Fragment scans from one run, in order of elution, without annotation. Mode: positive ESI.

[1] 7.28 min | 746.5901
mz,intensity
746.5916,59
730.5664,11
729.5629,27
547.3542,7
315.3009,10
271.2722,9
221.1460,17
177.1184,53
175.1033,8
133.0904,100
117.0949,7
113.1364,7
89.0633,45
85.1046,11

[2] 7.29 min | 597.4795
mz,intensity
595.3994,27
479.1880,7
415.2683,5
381.1088,15
233.0879,10
177.1183,40
163.0807,9
149.0647,9
134.0944,5
133.0907,100
113.1370,6
111.1205,5
89.0631,58
85.1048,15

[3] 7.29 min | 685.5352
mz,intensity
683.4514,9
682.4665,4
315.2982,6
221.1464,9
177.1187,48
134.0946,6
133.0911,100
131.0760,5
127.1523,8
117.0953,7
111.1210,5
89.0634,48
87.0473,7
85.1048,11

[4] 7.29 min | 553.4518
mz,intensity
551.3748,50
371.2423,8
333.2004,6
327.2139,6
239.1580,5
221.1479,9
177.1185,49
134.0930,6
133.0910,100
111.1211,6
90.0663,5
89.0636,69
85.1049,20
71.0898,10

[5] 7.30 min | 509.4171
mz,intensity
507.3431,49
340.2255,7
327.2098,8
289.1673,5
283.1831,8
177.1161,33
134.0916,5
133.0892,100
127.1505,5
90.0658,6
89.0624,77
87.0471,9
85.1039,21
71.0885,10

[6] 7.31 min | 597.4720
mz,intensity
597.4704,5
595.3973,10
415.2638,6
362.2419,6
340.2290,6
221.1430,10
177.1164,44
133.0889,100
117.0931,7
97.1040,6
89.0626,59
87.0464,6
85.1045,16
71.0890,9

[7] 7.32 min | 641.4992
mz,intensity
639.4272,8
459.2947,6
271.2676,6
221.1436,11
178.1211,6
177.1162,45
134.0924,5
133.0889,100
127.1517,5
117.0937,5
113.1350,9
89.0624,67
85.1046,16
71.0884,10

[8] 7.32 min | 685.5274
mz,intensity
685.5297,6
315.2965,5
271.2713,7
221.1433,10
183.2176,7
177.1160,51
133.0892,100
127.1508,8
117.0926,8
113.1353,9
89.0624,54
87.0468,8
85.1031,14
71.0881,7

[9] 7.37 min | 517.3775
mz,intensity
517.3796,100
515.3667,1
296.1944,1
277.1024,1
274.1828,1
251.0859,1
177.1136,1
133.0883,2
89.0614,2

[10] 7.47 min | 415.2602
mz,intensity
413.2943,100
413.2215,5
397.3017,5
345.2417,4
319.2213,5
275.1896,5
252.1707,5
231.0891,5

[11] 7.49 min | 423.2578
mz,intensity
237.0558,5
199.0032,14
181.9960,4
180.9926,100
162.9818,34
152.9973,43
134.9863,12

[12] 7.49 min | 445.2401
mz,intensity
445.2402,26
443.3421,100
389.1761,11
333.1130,6
315.1018,8
259.0380,6
179.0707,8

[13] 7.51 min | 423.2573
mz,intensity
237.0556,4
199.0031,15
181.9959,5
180.9923,100
162.9815,35
152.9971,48
134.9862,12

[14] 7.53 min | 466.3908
mz,intensity
283.1806,16
252.1707,45
237.0561,11
199.0031,17
180.9918,87
177.1144,30
162.9812,14
161.0675,15
152.9968,14
134.0918,8
133.0880,91
89.0612,100
85.1033,22
71.0890,9

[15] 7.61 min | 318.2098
mz,intensity
318.2103,100
296.1930,20
277.0985,40
251.0832,49
233.0710,25
227.1075,25
207.0557,37
183.0813,22
181.0411,18
163.0302,17
161.0674,23
150.0642,62
149.0608,57
105.0342,20

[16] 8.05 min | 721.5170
mz,intensity
721.5142,100
719.4614,5
718.5078,2
267.1593,1
184.0764,2
137.1360,1
133.0875,2

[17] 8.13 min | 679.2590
mz,intensity
677.4805,7
514.4113,4
366.1426,26
365.1390,100
338.1109,12
337.1077,59

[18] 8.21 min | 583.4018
mz,intensity
583.4001,100
581.4070,4
581.3644,3
580.9000,3
580.3888,4
484.3731,3
483.3748,4
447.2961,3
331.2073,2
267.1576,5
264.0008,3
263.0024,5
180.9912,5
117.0916,4

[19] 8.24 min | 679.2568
mz,intensity
677.4763,6
366.1424,25
365.1386,100
338.1100,12
337.1070,51
101.0730,5

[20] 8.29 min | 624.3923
mz,intensity
622.0345,100
540.0090,10
262.9959,4

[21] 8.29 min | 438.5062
mz,intensity
438.5065,100
423.3275,8
133.1002,4

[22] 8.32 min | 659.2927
mz,intensity
659.2931,100
657.4623,14
656.4502,2
639.3135,2
602.3101,1
601.3052,3
583.2582,4
582.2477,2
581.2481,2
337.1091,2
317.1687,2

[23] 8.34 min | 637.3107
mz,intensity
637.3111,44
583.2509,5
582.2518,30
581.2474,100
526.1863,8
525.1843,31
469.1211,7
394.0909,4
393.0898,32
337.1100,7
337.0255,24
325.2032,9
239.0476,4
147.1182,7

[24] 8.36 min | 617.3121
mz,intensity
617.3122,100
615.4246,8
561.2495,9
558.0223,11
540.0092,25
477.9961,10
389.1773,9
331.0948,8
317.1744,8
315.0990,28
275.0298,7
269.1371,20
259.0368,12
179.0692,12

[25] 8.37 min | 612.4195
mz,intensity
612.4205,100
610.3443,3
609.4120,4
609.3420,3
389.1707,3
317.1730,5
315.1013,4
283.2664,4
269.1376,4
259.0326,2
180.9912,7
175.1345,3
117.0929,4
99.0075,3

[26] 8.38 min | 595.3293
mz,intensity
593.4095,13
593.3706,8
409.1322,9
293.1168,6
253.0488,7
237.0560,12
199.0006,18
180.9902,100
162.9800,19
155.0705,17
152.9952,16
133.0865,12
99.0074,12
89.0246,8

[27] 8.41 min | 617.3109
mz,intensity
617.3109,100
615.4338,10
613.9213,7
561.2470,11
558.0215,7
540.0087,23
477.9911,10
389.1713,11
331.0951,7
315.0991,25
275.0312,8
269.1377,19
259.0353,13
179.0698,10

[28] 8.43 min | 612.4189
mz,intensity
612.4202,100
610.4144,3
609.9179,2
609.4140,5
609.3360,3
563.3743,2
505.3368,3
447.2970,3
389.2537,3
389.1704,2
317.1772,3
315.0966,4
269.1364,3
117.0913,3

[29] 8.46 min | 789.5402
mz,intensity
789.5402,100
787.6035,2
787.4932,3
786.6044,3
786.5334,2
551.3207,3
475.3212,2
445.2347,4
365.1375,3
337.1053,5
310.2838,3
309.2817,4
185.0777,4
184.0729,31

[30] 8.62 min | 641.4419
mz,intensity
641.4398,100
639.4263,1
638.9265,1
638.4258,1
563.3795,2
505.3412,2
447.2946,2
389.2526,1
337.1047,4
331.2155,2
325.1994,5
303.1387,1
297.2796,1
117.0910,4

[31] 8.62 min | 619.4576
mz,intensity
617.4409,8
558.0192,29
540.0076,100
477.9922,34
475.9979,18
455.9878,15
415.9740,12
413.9786,14
393.9728,14
331.9552,8
317.1732,7
117.0918,15
115.0761,7
108.0862,7

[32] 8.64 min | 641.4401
mz,intensity
641.4399,100
621.4244,2
563.3796,2
505.3380,2
447.2930,3
389.2547,2
337.1076,5
325.2002,6
313.2034,1
303.1416,2
175.1332,2
157.1037,1
149.0606,1
117.0919,2

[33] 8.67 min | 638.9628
mz,intensity
636.4315,15
635.4159,15
621.4196,17
447.2956,30
389.2556,25
337.1081,62
325.1982,100
313.1981,15
186.1244,20
175.1320,24
157.1241,23
157.1061,16
117.0923,38
115.0742,23

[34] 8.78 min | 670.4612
mz,intensity
670.4603,100
668.5178,2
667.5143,4
667.4682,3
621.4171,2
447.2972,3
389.2559,3
366.1439,2
365.1351,3
331.2019,2
325.1981,2
186.1257,3
175.1344,4
117.0912,2

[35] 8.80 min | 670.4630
mz,intensity
670.4628,100
668.4369,1
667.5175,3
621.4125,1
563.3849,2
505.3338,2
447.2926,3
389.2525,3
365.1414,3
331.2104,1
313.2012,2
233.1741,1
175.1341,3
117.0929,4

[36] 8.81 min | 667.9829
mz,intensity
665.4862,32
665.4352,40
621.4237,31
563.3829,53
505.3384,44
447.2921,71
389.2517,77
365.1367,34
331.2132,26
313.1983,32
233.1754,31
186.1249,26
175.1344,100
117.0921,92

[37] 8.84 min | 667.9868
mz,intensity
621.4256,38
563.3765,45
505.3419,64
448.2996,29
447.2930,59
389.2524,69
371.2419,29
365.1366,40
331.2089,41
325.1956,36
175.1331,100
157.1229,28
157.1034,55
117.0912,98

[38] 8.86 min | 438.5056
mz,intensity
438.5069,100
270.3115,2

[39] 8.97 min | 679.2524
mz,intensity
366.1386,28
365.1355,100
338.1054,11
337.1053,58
117.0901,5

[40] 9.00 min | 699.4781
mz,intensity
699.4780,100
697.4603,2
621.4148,1
563.3741,2
505.3311,2
447.2928,4
389.2498,2
311.2971,1
233.1734,1
184.0725,2
175.1322,3
157.1234,1
117.0910,3
99.0794,1

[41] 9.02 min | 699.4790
mz,intensity
699.4792,100
679.4584,2
621.4151,2
563.3777,3
505.3365,2
447.2934,3
390.2554,1
389.2490,3
313.1995,1
233.1751,1
186.1232,2
184.0732,1
175.1327,2
117.0906,3

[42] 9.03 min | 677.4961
mz,intensity
366.1394,18
365.1358,100
338.1094,6
337.1055,51
175.1330,12
157.1222,7
137.1075,5
117.0908,13
115.0768,7
108.0859,7
99.0799,5
87.0443,5

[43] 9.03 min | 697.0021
mz,intensity
695.4713,30
679.4597,42
621.4174,47
563.3790,51
505.3357,46
447.2950,74
389.2513,77
233.1743,52
186.1240,51
175.1325,76
157.1228,28
157.1015,32
117.0913,100
115.0768,28

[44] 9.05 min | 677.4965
mz,intensity
675.4808,4
366.1384,19
365.1352,100
338.1097,9
337.1041,43
233.1761,4
175.1334,14
157.1229,9
137.1067,5
117.0908,15
115.0760,9
108.0862,17
99.0803,6
87.0449,9

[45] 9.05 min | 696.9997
mz,intensity
694.4584,57
693.4545,73
621.4213,43
563.3771,47
505.3340,51
447.2940,75
389.2503,52
331.2107,33
313.2002,30
233.1745,40
186.1240,36
175.1342,59
157.1042,36
117.0910,100

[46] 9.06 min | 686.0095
mz,intensity
679.4617,45
621.4205,53
563.3773,39
505.3347,64
447.2932,63
389.2502,64
331.2088,30
313.2001,33
233.1735,37
175.1333,78
157.1030,24
117.0911,100
115.0756,42
108.0865,29

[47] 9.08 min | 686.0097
mz,intensity
679.4601,34
621.4187,45
563.3769,47
505.3356,60
447.2906,80
389.2493,74
387.2360,26
331.2067,24
313.1978,22
233.1721,35
175.1321,48
157.1194,23
117.0908,100
115.0758,75

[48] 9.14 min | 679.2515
mz,intensity
677.4447,4
366.1393,22
365.1352,100
338.1094,10
337.1049,48
115.0748,4

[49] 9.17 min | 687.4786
mz,intensity
687.4745,6
685.9622,14
685.4618,50
684.9586,100
684.4542,93
661.9514,6
661.4572,6
503.3142,6
445.2808,9
387.2359,7
329.1913,5
175.1349,8
173.1158,6
115.0758,26

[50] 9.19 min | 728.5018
mz,intensity
728.5006,100
726.5056,3
726.1683,8
725.8335,9
725.4913,12
724.9697,8
679.4641,2
621.4167,3
563.3776,3
505.3327,4
447.2916,4
389.2484,3
175.1321,2
117.0909,4

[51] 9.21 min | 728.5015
mz,intensity
728.5000,100
726.5008,2
726.1705,4
725.8315,4
725.4952,5
724.9685,4
679.4584,2
621.4153,3
563.3796,3
505.3339,4
447.2906,3
389.2501,3
175.1328,2
117.0906,3

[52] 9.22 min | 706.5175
mz,intensity
703.4587,23
702.9576,27
366.1404,24
365.1358,100
233.1760,25
184.0713,13
175.1330,48
157.1216,24
137.1065,18
117.0907,62
115.0761,26
108.0860,40
99.0797,17
87.0443,19

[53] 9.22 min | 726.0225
mz,intensity
724.4708,100
723.3950,58
679.4613,42
621.4171,39
563.3753,65
505.3363,80
447.2921,99
389.2495,79
313.1996,33
233.1738,69
186.1237,47
175.1321,73
157.1042,35
117.0912,83

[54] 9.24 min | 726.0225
mz,intensity
724.4677,73
723.3923,48
679.4584,43
621.4195,61
563.3809,63
505.3372,63
447.2939,96
389.2516,61
331.2117,33
233.1747,33
186.1237,39
175.1328,79
157.1042,35
117.0910,100

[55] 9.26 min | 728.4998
mz,intensity
728.5004,100
726.1684,3
725.8344,4
725.5004,3
679.4631,2
621.4190,3
563.3769,3
505.3346,4
447.2946,4
389.2505,4
331.2085,2
186.1247,2
175.1328,3
117.0913,3

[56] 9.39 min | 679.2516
mz,intensity
366.1397,21
365.1354,100
338.1078,9
337.1033,49

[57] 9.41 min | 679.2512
mz,intensity
677.4661,5
366.1395,20
365.1353,100
338.1081,10
337.1042,54

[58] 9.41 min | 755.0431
mz,intensity
737.5044,31
679.4601,56
621.4226,56
563.3783,77
505.3344,87
447.2913,100
389.2516,94
331.2091,35
233.1743,58
186.1252,41
175.1332,87
157.1209,37
157.1030,39
117.0909,96

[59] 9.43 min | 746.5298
mz,intensity
737.5011,38
679.4596,48
621.4179,59
563.3774,77
505.3345,92
447.2917,93
389.2496,64
331.2086,37
313.1978,31
233.1743,46
175.1327,84
157.1210,36
157.1040,36
117.0907,100

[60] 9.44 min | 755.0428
mz,intensity
737.5038,50
679.4617,55
621.4199,77
563.3777,60
505.3340,100
447.2928,83
389.2508,69
233.1745,52
186.1242,45
175.1320,71
157.1202,39
157.1025,53
117.0910,92
115.0757,36

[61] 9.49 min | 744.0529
mz,intensity
742.4965,34
737.5016,34
679.4634,39
621.4203,64
563.3777,64
505.3354,71
447.2929,89
389.2517,68
387.2360,29
233.1747,42
175.1328,66
157.1226,45
117.0906,100
115.0753,79

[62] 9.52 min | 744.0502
mz,intensity
742.4980,100
737.4988,14
679.4604,18
621.4205,27
563.3793,16
505.3354,25
447.2904,28
445.2755,19
389.2498,34
387.2343,19
175.1334,24
157.1217,15
117.0904,33
115.0757,59

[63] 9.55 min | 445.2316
mz,intensity
445.2308,34
443.3347,100
443.2654,7
389.1653,18
315.0938,8
259.0323,6
179.0684,7

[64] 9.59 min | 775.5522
mz,intensity
737.5024,38
679.4590,50
621.4197,60
563.3755,79
505.3356,96
447.2944,89
389.2517,78
331.2099,37
233.1741,63
175.1331,98
157.1225,53
157.1026,52
117.0914,100
115.0751,41

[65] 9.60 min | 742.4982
mz,intensity
742.4979,100
739.5630,2
719.4949,3
563.3763,3
533.3199,2
505.3319,2
447.2965,4
337.1080,3
200.1192,2
184.0717,4
117.0921,3
115.0759,4
87.0449,6
81.0316,3

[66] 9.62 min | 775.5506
mz,intensity
737.5029,37
679.4586,38
621.4177,61
563.3737,66
505.3331,52
447.2933,74
389.2495,65
233.1750,49
186.1239,25
175.1325,69
157.1212,41
157.1033,27
117.0913,100
115.0753,23

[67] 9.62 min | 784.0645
mz,intensity
737.5019,43
679.4600,62
621.4213,61
563.3760,68
505.3357,90
447.2914,84
389.2512,76
233.1744,40
186.1234,63
184.0734,73
175.1331,87
157.1221,38
117.0912,100
115.0753,37

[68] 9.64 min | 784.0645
mz,intensity
737.5034,50
679.4606,67
621.4175,83
563.3757,81
505.3346,96
447.2910,98
389.2507,68
233.1751,41
186.1245,60
184.0733,44
175.1326,77
157.1223,34
157.1041,34
117.0913,100

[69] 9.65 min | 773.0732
mz,intensity
737.5009,47
679.4591,60
621.4182,75
563.3768,82
505.3350,82
447.2923,99
389.2500,86
233.1737,52
186.1236,32
175.1333,96
157.1232,36
157.1030,36
117.0907,100
115.0747,45

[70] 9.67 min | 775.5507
mz,intensity
737.5006,33
679.4614,52
621.4209,55
563.3770,57
505.3351,87
447.2940,100
389.2514,74
233.1745,43
186.1232,34
175.1317,71
157.1212,38
157.1045,30
117.0909,92
115.0751,63

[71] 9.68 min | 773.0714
mz,intensity
771.5169,40
737.5008,41
679.4559,58
621.4208,66
563.3777,76
505.3352,87
447.2926,91
389.2505,89
233.1746,52
175.1321,76
157.1224,41
157.1026,41
117.0904,100
115.0751,71

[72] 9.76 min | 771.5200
mz,intensity
771.5187,100
737.5048,3
621.4201,5
563.3746,4
505.3349,5
447.2886,4
417.2398,3
389.2508,5
233.1737,3
184.0713,3
117.0910,4
115.0753,4
99.0802,3
87.0441,4

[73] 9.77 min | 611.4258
mz,intensity
611.4253,100
609.3335,6
423.3664,2
337.1031,5
173.1510,4

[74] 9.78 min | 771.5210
mz,intensity
771.5189,100
679.4592,4
563.3775,5
447.2910,5
389.2512,4
337.1024,6
233.1738,4
203.1263,4
200.1254,4
175.1326,4
117.0907,5
115.0751,4
99.0817,5
87.0448,4

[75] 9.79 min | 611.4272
mz,intensity
611.4252,100
609.3444,8
337.1103,5

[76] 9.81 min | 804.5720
mz,intensity
737.5013,46
679.4595,54
621.4219,54
563.3773,53
505.3364,54
447.2917,58
389.2501,63
233.1739,46
186.1237,31
175.1321,91
157.1218,33
157.1035,30
117.0912,100
115.0755,39

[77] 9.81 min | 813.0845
mz,intensity
795.5452,47
737.5081,43
679.4548,62
621.4181,95
563.3738,77
505.3345,97
447.2925,91
389.2492,85
233.1751,61
186.1236,71
175.1322,88
157.1222,55
117.0909,100
99.0799,34

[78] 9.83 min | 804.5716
mz,intensity
737.5022,45
679.4614,50
621.4177,61
563.3754,72
505.3349,73
447.2928,82
389.2514,68
233.1739,53
186.1233,34
175.1330,88
157.1224,42
157.1038,35
117.0909,100
115.0751,45

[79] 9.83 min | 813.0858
mz,intensity
795.5452,46
737.5028,49
679.4619,79
621.4186,99
563.3770,95
505.3343,95
447.2933,100
389.2501,93
233.1741,47
186.1242,69
175.1337,97
157.1218,46
157.1045,57
117.0912,94

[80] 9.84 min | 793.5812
mz,intensity
425.3108,14
367.2677,14
291.2148,11
233.1732,46
175.1324,76
166.1276,29
157.1228,51
137.1075,30
117.0905,100
115.0756,52
108.0857,70
101.0955,10
99.0815,26
87.0442,41

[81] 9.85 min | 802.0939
mz,intensity
795.5466,39
737.5009,44
679.4598,60
621.4215,65
563.3760,72
505.3358,77
447.2917,92
389.2502,78
233.1739,52
175.1326,89
157.1212,34
117.0912,100
115.0765,53
99.0807,31

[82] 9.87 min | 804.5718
mz,intensity
737.5045,45
679.4592,60
621.4193,70
563.3789,73
505.3362,87
447.2935,91
389.2494,90
233.1745,45
186.1248,35
175.1328,88
157.1221,42
117.0907,100
115.0753,54
99.0807,35

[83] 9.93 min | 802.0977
mz,intensity
800.5391,100
737.5068,13
679.4618,15
621.4175,19
563.3787,20
505.3337,18
447.2931,21
389.2515,18
233.1746,11
175.1334,20
157.1225,10
157.1032,12
117.0910,22
115.0752,14

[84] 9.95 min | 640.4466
mz,intensity
640.4465,100
411.3664,2
337.1040,8
325.2000,8
173.1543,6
115.1111,3

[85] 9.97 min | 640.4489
mz,intensity
640.4465,100
411.3620,2
337.1061,6
325.2007,9
173.1552,3

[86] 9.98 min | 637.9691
mz,intensity
635.4809,59
338.1108,62
337.1041,100
325.1938,92
173.1534,85
115.1155,37

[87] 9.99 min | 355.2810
mz,intensity
355.2813,100
353.1552,6
105.0341,9

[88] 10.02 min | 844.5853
mz,intensity
844.5841,100
795.5418,3
737.4985,5
679.4601,5
621.4182,5
563.3780,5
505.3350,7
447.2896,4
389.2507,6
215.1452,3
186.1232,5
175.1331,4
157.1051,4
117.0923,5

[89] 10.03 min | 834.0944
mz,intensity
795.5407,40
737.5029,54
679.4595,43
621.4174,54
563.3747,76
505.3362,64
447.2940,84
389.2524,66
233.1724,50
175.1322,83
157.1223,58
157.1031,40
117.0915,100
115.0758,53

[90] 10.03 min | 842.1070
mz,intensity
795.5451,49
737.5007,54
679.4585,81
621.4136,78
563.3770,92
505.3324,87
447.2895,100
389.2515,70
233.1723,49
186.1243,60
175.1329,75
157.1228,59
117.0906,91
99.0799,36

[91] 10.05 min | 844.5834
mz,intensity
844.5839,100
795.5395,4
737.5023,4
679.4618,5
621.4183,7
563.3771,7
505.3329,6
447.2928,7
389.2499,5
233.1743,3
186.1230,4
175.1322,4
157.1039,4
117.0912,5

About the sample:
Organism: Homo sapiens
Instrument: maXis
Preparation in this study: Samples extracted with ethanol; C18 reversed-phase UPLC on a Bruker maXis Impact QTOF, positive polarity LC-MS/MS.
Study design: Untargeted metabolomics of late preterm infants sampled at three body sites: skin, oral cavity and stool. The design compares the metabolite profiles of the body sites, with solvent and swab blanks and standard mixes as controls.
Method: C18 RP-UPLC maXis Impact positive mode
Material: oral cavity swab
Clinical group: healthy late preterm infant
Keywords: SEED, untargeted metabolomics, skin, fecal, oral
